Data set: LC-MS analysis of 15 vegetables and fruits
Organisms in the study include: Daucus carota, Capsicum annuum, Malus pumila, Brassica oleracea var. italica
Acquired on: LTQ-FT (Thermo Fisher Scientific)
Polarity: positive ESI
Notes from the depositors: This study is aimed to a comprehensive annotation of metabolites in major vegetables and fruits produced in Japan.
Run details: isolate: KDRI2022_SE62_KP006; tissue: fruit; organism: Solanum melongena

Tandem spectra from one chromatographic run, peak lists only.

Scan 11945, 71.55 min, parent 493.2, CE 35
> 163.0|4
> 163.9|4
> 294.9|2
> 301.1|48
> 302.1|100
> 450.6|2
> 476.1|29
> 477.2|4

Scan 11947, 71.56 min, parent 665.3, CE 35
> 294.2|34
> 363.0|22
> 456.2|21
> 460.6|20
> 464.3|39
> 493.2|22
> 503.6|21
> 587.2|25
> 593.5|20
> 630.7|39
> 639.3|17
> 647.5|48
> 648.3|100
> 656.9|22

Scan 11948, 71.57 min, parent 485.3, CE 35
> 153.1|19
> 200.0|16
> 235.2|12
> 290.3|31
> 330.5|24
> 363.1|15
> 373.3|13
> 425.4|12
> 428.2|16
> 431.4|17
> 433.3|15
> 434.4|12
> 445.5|12
> 468.4|100

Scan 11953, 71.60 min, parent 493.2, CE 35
> 163.0|5
> 301.1|100
> 475.3|3

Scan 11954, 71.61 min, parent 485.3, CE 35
> 233.1|15
> 235.2|13
> 255.3|16
> 264.1|20
> 277.2|15
> 291.3|21
> 315.5|14
> 414.3|14
> 447.7|23
> 453.2|21
> 463.0|27
> 467.2|100
> 468.4|33
> 476.5|16

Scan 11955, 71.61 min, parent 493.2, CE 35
> 164.0|3
> 301.1|41
> 302.1|100
> 353.2|2
> 435.5|2
> 476.1|24
> 477.1|4

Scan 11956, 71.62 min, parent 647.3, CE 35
> 271.0|5
> 325.0|4
> 399.2|4
> 402.3|4
> 409.2|4
> 437.2|51
> 455.3|90
> 473.3|4
> 526.8|5
> 543.7|4
> 601.4|5
> 611.3|23
> 625.2|4
> 629.1|100

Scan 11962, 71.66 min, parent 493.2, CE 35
> 162.9|5
> 301.2|100
> 475.4|5

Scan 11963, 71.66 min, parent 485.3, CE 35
> 171.3|20
> 326.8|15
> 337.4|30
> 353.5|18
> 363.2|39
> 372.1|13
> 393.6|27
> 409.5|46
> 414.6|16
> 425.4|100
> 441.2|30
> 467.4|45
> 468.3|21
> 470.1|22

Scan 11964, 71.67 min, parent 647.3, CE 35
> 253.0|4
> 271.1|9
> 275.1|9
> 293.2|11
> 337.2|9
> 341.3|8
> 437.2|52
> 455.2|100
> 547.3|6
> 560.4|5
> 583.8|12
> 611.2|32
> 628.6|37
> 629.3|95

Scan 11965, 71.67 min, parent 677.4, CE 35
> 218.0|14
> 333.2|14
> 414.3|15
> 497.4|19
> 503.6|15
> 518.4|24
> 560.8|30
> 563.2|16
> 595.3|25
> 623.4|15
> 641.0|19
> 658.4|14
> 659.5|100
> 677.7|21

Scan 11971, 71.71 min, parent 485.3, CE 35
> 255.0|23
> 291.4|21
> 323.3|25
> 325.3|42
> 327.0|29
> 337.0|41
> 366.6|20
> 382.8|20
> 409.4|37
> 411.1|21
> 429.8|16
> 449.4|40
> 467.3|100
> 476.3|28

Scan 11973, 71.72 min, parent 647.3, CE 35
> 271.1|4
> 293.1|10
> 311.1|9
> 337.1|7
> 411.0|5
> 419.3|7
> 427.1|6
> 437.3|20
> 438.2|5
> 449.2|8
> 455.0|62
> 611.3|19
> 629.1|100
> 629.8|7

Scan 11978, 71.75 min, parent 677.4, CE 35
> 237.2|16
> 349.3|23
> 353.3|18
> 368.3|18
> 430.3|21
> 505.2|27
> 515.3|32
> 577.6|18
> 622.5|18
> 641.3|37
> 645.2|16
> 645.9|17
> 658.8|100
> 659.4|76

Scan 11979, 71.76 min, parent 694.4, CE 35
> 243.1|11
> 261.1|23
> 335.3|11
> 353.2|79
> 365.1|8
> 497.3|100
> 512.6|8
> 514.7|34
> 530.6|12
> 658.7|15
> 659.3|57
> 675.5|28
> 676.7|68
> 677.8|12

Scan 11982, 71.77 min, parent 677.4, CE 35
> 241.2|10
> 308.1|11
> 408.1|17
> 477.5|12
> 515.8|13
> 536.4|22
> 548.2|13
> 611.3|18
> 618.4|22
> 629.3|26
> 631.7|20
> 642.0|21
> 645.8|11
> 660.3|100

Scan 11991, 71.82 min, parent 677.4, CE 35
> 311.1|50
> 328.7|33
> 345.9|27
> 402.2|22
> 423.3|23
> 488.4|26
> 507.9|27
> 516.5|32
> 560.5|28
> 562.2|27
> 601.0|57
> 643.1|49
> 659.8|29
> 660.5|100

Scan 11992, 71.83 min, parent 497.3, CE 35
> 173.1|10
> 243.3|14
> 261.2|25
> 303.3|12
> 315.3|11
> 327.3|13
> 335.3|100
> 351.2|21
> 369.3|21
> 377.3|10
> 387.3|10
> 443.3|29
> 461.3|37
> 479.2|48

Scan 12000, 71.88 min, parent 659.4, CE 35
> 303.3|14
> 327.2|14
> 333.3|15
> 335.3|78
> 351.2|38
> 369.2|36
> 377.3|29
> 387.3|20
> 419.3|16
> 425.4|16
> 443.3|100
> 461.3|66
> 479.3|98
> 497.3|30

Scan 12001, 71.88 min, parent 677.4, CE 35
> 251.2|15
> 350.3|12
> 430.5|17
> 449.1|13
> 469.4|13
> 487.3|10
> 523.4|11
> 559.3|28
> 578.9|13
> 629.4|14
> 634.5|20
> 646.9|40
> 660.2|100
> 660.9|13

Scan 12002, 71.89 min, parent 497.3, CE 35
> 243.1|9
> 261.1|17
> 315.3|7
> 317.4|9
> 327.2|9
> 333.3|11
> 335.3|100
> 351.3|17
> 369.3|25
> 405.2|8
> 425.4|9
> 443.3|38
> 461.3|36
> 479.3|46

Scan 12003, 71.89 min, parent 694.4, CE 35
> 222.2|23
> 293.2|17
> 354.4|16
> 382.4|14
> 493.2|13
> 498.2|27
> 536.9|21
> 596.1|14
> 637.3|31
> 651.4|19
> 659.9|21
> 677.2|100
> 678.1|22
> 678.9|14

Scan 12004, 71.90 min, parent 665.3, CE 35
> 293.1|15
> 294.0|10
> 299.8|8
> 450.2|7
> 455.3|61
> 473.0|36
> 485.1|9
> 505.0|7
> 586.4|35
> 587.8|9
> 606.1|20
> 646.5|100
> 647.5|74
> 648.2|9

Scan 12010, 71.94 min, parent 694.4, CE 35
> 293.2|32
> 338.1|24
> 351.4|35
> 353.1|19
> 498.1|66
> 498.9|35
> 505.4|18
> 512.3|29
> 597.8|25
> 607.2|19
> 615.6|26
> 660.4|38
> 676.8|68
> 677.5|100

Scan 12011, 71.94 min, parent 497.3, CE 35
> 173.1|10
> 243.2|12
> 261.2|22
> 303.2|9
> 315.3|8
> 327.3|8
> 333.3|10
> 335.3|100
> 351.3|20
> 369.4|18
> 387.3|11
> 443.3|41
> 461.3|32
> 479.3|34

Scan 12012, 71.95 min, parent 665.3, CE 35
> 293.3|12
> 311.1|11
> 337.3|8
> 436.9|13
> 455.2|100
> 472.9|42
> 478.5|9
> 539.8|12
> 586.6|18
> 630.0|25
> 646.4|72
> 647.2|59
> 647.9|49
> 657.0|9

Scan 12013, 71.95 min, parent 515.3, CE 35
> 193.1|23
> 215.1|45
> 295.2|23
> 311.1|23
> 319.4|20
> 327.6|21
> 358.7|33
> 368.3|21
> 423.4|27
> 453.4|21
> 455.3|34
> 479.4|31
> 497.2|100
> 498.4|53

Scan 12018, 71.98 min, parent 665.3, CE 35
> 293.0|10
> 310.9|8
> 337.2|13
> 437.2|24
> 455.2|100
> 472.9|49
> 491.2|12
> 586.5|12
> 587.5|9
> 629.2|26
> 630.2|20
> 646.8|89
> 647.5|63
> 648.3|23

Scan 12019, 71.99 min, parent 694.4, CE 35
> 222.1|12
> 281.3|16
> 293.3|18
> 354.4|14
> 363.3|12
> 368.8|10
> 498.4|37
> 515.9|29
> 531.3|19
> 539.4|10
> 635.2|17
> 676.5|51
> 677.5|100
> 678.3|13

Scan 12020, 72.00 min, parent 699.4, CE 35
> 347.2|3
> 365.1|7
> 421.2|3
> 537.3|100
> 538.4|16
